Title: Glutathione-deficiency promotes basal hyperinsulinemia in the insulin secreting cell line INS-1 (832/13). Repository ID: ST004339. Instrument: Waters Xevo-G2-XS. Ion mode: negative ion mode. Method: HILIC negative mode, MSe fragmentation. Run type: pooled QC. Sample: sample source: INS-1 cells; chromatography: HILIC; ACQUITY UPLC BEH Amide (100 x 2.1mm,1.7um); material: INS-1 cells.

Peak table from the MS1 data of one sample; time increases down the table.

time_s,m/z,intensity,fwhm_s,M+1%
84,974.625,2.3e3,4,-
85,353.048,2.0e4,11,24
85,315.254,1.8e4,7,19
85,836.548,1.5e4,24,-
85,469.354,2.7e3,21,-
86,781.555,1.5e4,52,-
86,767.039,6.2e3,14,-
86,949.595,3.0e3,7,-
86,976.651,2.4e3,18,-
86,296.187,2.4e3,9,-
86,511.303,2.3e3,6,-
87,138.055,5.4e4,10,-
87,209.153,8.4e3,7,-
87,108.044,7.7e3,10,-
87,136.039,7.6e3,5,-
87,923.587,4.5e3,11,-
87,950.618,4.0e3,9,-
87,947.604,3.6e3,10,-
87,949.617,3.0e3,10,-
87,911.630,2.7e3,11,-
87,164.034,2.7e3,27,-
87,120.043,2.7e3,7,-
88,475.318,6.4e4,6,23
88,872.632,9.9e3,6,-
88,473.300,9.8e3,10,30
88,884.631,5.5e3,36,-
88,101.060,5.4e3,5,-
88,179.996,3.6e3,14,-
88,152.002,3.5e3,17,-
88,925.625,3.4e3,10,-
88,218.049,3.1e3,14,-
88,930.629,3.0e3,7,76
88,944.627,2.3e3,8,-
89,139.005,1.9e4,18,-
89,1036.800,4.9e3,17,-
89,153.020,3.2e3,9,-
89,417.245,2.7e3,8,-
90,797.581,1.3e4,13,-
90,497.161,4.2e3,8,-
90,123.977,3.9e3,64,-
